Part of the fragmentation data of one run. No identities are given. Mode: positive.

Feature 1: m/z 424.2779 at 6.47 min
83.0848 36
96.0869 28
98.0953 43
98.9770 37
112.1182 25
112.9893 24
125.0012 41
146.0715 27
147.0801 32
155.0045 50
159.1204 38
175.1532 38
184.0734 58
252.2708 999
253.2738 170
254.2779 62
257.1066 25
270.2798 170
271.3154 24
333.1468 24
350.2592 33

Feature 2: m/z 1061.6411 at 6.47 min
104.1065 418
105.1084 71
138.0587 30
373.7180 28
454.2930 34
483.2126 32
483.2477 32
520.3268 301
521.3454 98
522.3390 87
542.2191 49
542.3168 874
542.3928 99
543.3110 338
544.3334 205
545.3415 92
545.3848 28
555.2761 27
558.3564 43
568.4147 32
569.3378 30
623.4440 57
647.4224 32
1039.6570 36
1059.6697 28
1061.6467 999

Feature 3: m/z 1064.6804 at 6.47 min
86.0937 66
104.0762 25
104.1074 610
120.0845 24
184.0755 172
202.0790 25
261.0910 25
313.2600 26
314.1209 25
483.2473 155
484.2514 77
502.3300 31
520.3406 411
521.3459 150
522.3707 37
534.3555 28
542.2540 76
542.3242 999
543.2623 32
543.3220 352
544.3378 451
544.4271 25
545.3426 114
546.3587 110
677.3979 25
1061.6666 209
1062.6696 127
1064.6866 66

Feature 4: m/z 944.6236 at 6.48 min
104.0748 63
104.1067 200
105.1179 47
129.1003 52
169.1878 61
184.0747 96
245.1123 66
302.0998 50
313.2773 135
354.1750 48
474.3133 50
520.2562 58
520.2957 108
520.3464 999
521.3519 234
522.3265 49
542.3258 157

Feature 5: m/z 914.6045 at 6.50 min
91.0542 48
104.1046 118
109.0844 50
136.0757 49
169.0997 54
187.1054 54
235.1505 50
345.2158 67
483.2483 126
484.2259 78
490.3201 97
490.3551 49
496.2350 74
541.1688 52
542.2472 78
542.3278 999
543.3273 354
544.3458 86
638.3204 51

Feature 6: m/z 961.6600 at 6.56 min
104.1065 99
184.0725 733
185.0737 52
313.2763 56
454.2938 83
455.3033 20
466.3289 999
467.3337 263
468.3419 101
478.3354 28
494.3198 23
496.3386 923
497.3441 166
498.3449 48
518.3235 28
961.6614 287

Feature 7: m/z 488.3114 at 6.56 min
86.0926 76
93.0630 47
95.0817 59
98.0596 49
104.0799 72
104.1056 947
123.1144 56
146.9802 135
147.1169 73
184.0825 92
215.9528 48
269.9877 47
337.2639 70
385.1221 41
429.1753 125
429.2337 999
430.2365 373
431.2519 74
488.3112 84

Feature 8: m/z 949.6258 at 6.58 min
184.0724 999
185.0747 73
313.2719 24
454.2884 45
478.3285 33
496.3385 979
497.3411 278
498.2589 34
498.3477 35

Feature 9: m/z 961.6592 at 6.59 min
105.1095 91
184.0716 479
282.1382 62
282.2865 59
313.2742 996
314.2751 118
339.1893 62
393.2352 168
436.2827 263
437.2516 79
437.2804 78
454.2933 999
455.2993 235
466.3276 398
467.3257 98
468.3419 111
476.2773 61
488.2931 75
494.3297 69
496.3404 779
497.3412 129
506.3612 477
507.3651 93
508.3360 71
512.3569 62
518.3192 129
528.3486 68
961.6717 200

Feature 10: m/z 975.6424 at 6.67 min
104.1072 76
184.0711 169
242.1598 54
478.3371 87
480.3372 50
480.3658 67
496.2757 79
496.3383 999
497.3404 219
519.3187 70

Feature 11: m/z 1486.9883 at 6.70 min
440.2990 34
496.3359 223
497.3215 101
498.3629 45
991.4847 36
991.6476 999
992.5314 96
992.6935 518
993.5130 34
993.6620 159
994.6291 53
1013.5966 53

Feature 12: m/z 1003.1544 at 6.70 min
104.1183 31
184.0600 31
478.3419 36
496.2693 26
496.3467 999
497.3515 239
498.3426 59
518.3303 218
519.3421 113
522.3481 20
523.3634 24
546.3585 22
991.5960 42
991.6984 230
992.6655 115
992.7078 169
993.6848 62
993.7640 23
994.6561 22
994.7079 21

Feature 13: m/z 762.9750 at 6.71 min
104.1067 999
184.0718 975
185.0786 111
459.2369 105
460.2612 95
490.3239 52
496.3430 388
497.3525 76
510.3516 51
515.3271 53
515.8139 46
518.3193 852
519.3259 307
542.3107 55
759.4608 46
759.5688 143
759.6743 53
760.5744 77

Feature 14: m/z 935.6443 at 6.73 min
104.1066 92
184.0746 175
185.0796 21
226.0850 21
351.1768 23
478.3258 81
496.3323 999
496.3974 97
497.3330 279
497.4039 81
498.3345 54
499.3249 22
518.3942 23
519.3145 22
554.2632 23

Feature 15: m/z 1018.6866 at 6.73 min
104.1066 198
184.0736 788
185.0786 52
459.2507 27
478.3339 38
496.3376 999
497.3464 244
498.3456 75
504.3385 27
510.3519 28
518.3245 199
519.3254 93
520.3315 74
522.2745 33
522.3549 759
523.3625 211
524.3771 59
536.3610 27
544.3373 89
625.4463 24
1014.6638 23
1015.6472 56

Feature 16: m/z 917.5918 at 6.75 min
155.0107 43
184.0753 22
198.0534 20
216.0605 38
266.2749 46
284.2888 44
308.2971 52
339.2888 592
340.2954 102
341.2956 22
419.2604 48
420.2929 40
438.2977 598
439.3032 146
460.2800 49
462.2983 264
463.2941 52
480.3060 999
481.3122 254
482.2556 33
482.3167 95
496.3329 29
496.3665 24
544.3389 71
545.3405 31

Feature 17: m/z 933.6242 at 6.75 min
104.1073 65
184.0733 120
478.3323 29
496.3404 999
497.3434 252
498.3424 58

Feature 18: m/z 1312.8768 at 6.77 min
438.2950 999
439.3020 233
440.3008 45
875.4182 21
875.5815 667
876.5823 311
877.5944 81

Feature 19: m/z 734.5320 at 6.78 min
142.0242 21
155.0086 64
184.0726 136
185.0768 29
266.2836 437
267.2883 51
284.2938 245
285.2982 41
364.2574 74
395.2555 24
420.2877 183
421.2918 38
438.2978 999
439.3001 231
440.3082 41

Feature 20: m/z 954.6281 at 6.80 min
86.0904 66
104.1044 119
105.1064 70
184.0600 67
221.2397 69
258.1202 210
259.1096 107
266.2816 109
267.2920 86
284.2963 73
438.2909 999
439.1946 89
439.3002 304
440.3228 78
459.2310 67
502.2392 71
518.2870 153
518.3284 328
519.2527 66
519.2845 67
519.3210 108
520.3238 243
520.3641 220
522.3635 563
523.3711 67
544.3465 125
545.3253 68
592.1866 65

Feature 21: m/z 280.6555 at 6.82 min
86.0977 88
95.0880 93
98.9826 86
104.1053 256
111.1243 75
112.9905 332
124.9961 97
130.1277 65
131.0105 117
134.9638 70
135.1203 68
136.9293 188
149.0189 183
154.9422 70
166.0235 69
172.9498 160
180.9547 245
181.0186 67
184.0732 999
190.9624 195
192.9516 138
198.9689 227
210.9657 141
210.9921 81
216.9746 260
228.9708 116
244.0246 115
258.0546 111

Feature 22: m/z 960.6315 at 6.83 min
104.1081 201
105.1211 23
184.0737 133
482.3898 99
483.3760 31
504.3442 45
522.2107 24
522.3616 999
523.3610 252
524.3651 79

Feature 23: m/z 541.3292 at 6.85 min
86.0920 31
104.1065 699
105.1098 29
146.9811 69
339.2937 41
485.2632 999
486.2667 55
504.3400 38

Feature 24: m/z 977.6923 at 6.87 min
104.1064 814
105.1100 70
184.0734 43
443.2549 133
444.2609 29
480.2789 47
480.3420 695
481.3472 253
482.3596 125
483.3676 48
494.3554 101
494.4114 21
496.3405 458
497.3439 146
498.3445 28
502.3253 999
503.2816 29
503.3259 108
504.3297 31
504.3677 21
583.4412 40
975.6811 84
977.6969 50

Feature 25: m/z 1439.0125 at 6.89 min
480.3437 300
481.3456 89
482.3493 43
959.4719 24
959.6795 999
960.6851 567
961.6981 280
962.6966 74
963.6966 21
1439.0289 53

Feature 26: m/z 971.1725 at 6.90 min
104.1005 38
480.3455 999
481.3498 227
482.3598 110
483.3654 43
494.3292 27
502.3264 143
503.3314 126
504.3401 76
583.4445 22
959.6864 175
960.6848 94
961.6964 56

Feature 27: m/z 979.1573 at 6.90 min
104.1081 302
464.3031 34
480.2768 36
480.3452 538
481.3465 202
482.3526 65
494.3676 23
496.3363 139
497.3004 29
497.3499 69
502.3229 999
503.3300 252
504.2164 21
504.3461 67
583.4568 26
584.4434 29
959.7219 32
975.6802 234
976.5876 29
976.6750 158

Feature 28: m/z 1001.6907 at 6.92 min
104.1084 229
120.0793 28
184.0739 106
186.0618 31
480.3455 999
481.2998 114
481.3524 144
482.2908 30
482.3528 128
483.3717 82
494.3657 27
502.2487 26
502.3266 164
504.3540 62
518.3184 94
519.3189 40
520.3290 77
522.2975 140
522.3540 825
523.3058 44
523.3627 164
524.3706 83
544.2755 29
544.3317 32
625.4576 28
983.6798 25
999.6946 34
1001.6954 178

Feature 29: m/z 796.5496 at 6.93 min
86.0964 61
104.1086 457
105.1103 31
184.0525 34
197.0616 25
313.2738 66
425.1877 21
443.2529 564
444.2211 72
444.2655 82
445.2480 98
445.2777 80
464.2809 24
473.1427 24
474.1693 22
502.3277 999
503.2079 29
503.3304 240
504.2968 74
504.3427 212
505.3062 56

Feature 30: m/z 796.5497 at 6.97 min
104.0493 32
104.1084 221
105.0989 31
133.0683 27
184.0722 36
443.2539 504
444.2798 36
445.2575 39
480.3768 29
482.3603 31
502.2486 51
502.3299 999
503.3312 209
503.3821 41
504.3419 91
505.3372 41
672.1693 26
775.4246 29

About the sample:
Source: Mus musculus
Mass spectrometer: maXis
Material: stomach
Background: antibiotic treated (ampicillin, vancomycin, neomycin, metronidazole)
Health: healthy
Extract: methanol-water (7:3)
Method: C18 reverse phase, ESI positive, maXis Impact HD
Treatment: gavage of Glycocholic acid
Project: Antibiotic Mice All Tissue
MassIVE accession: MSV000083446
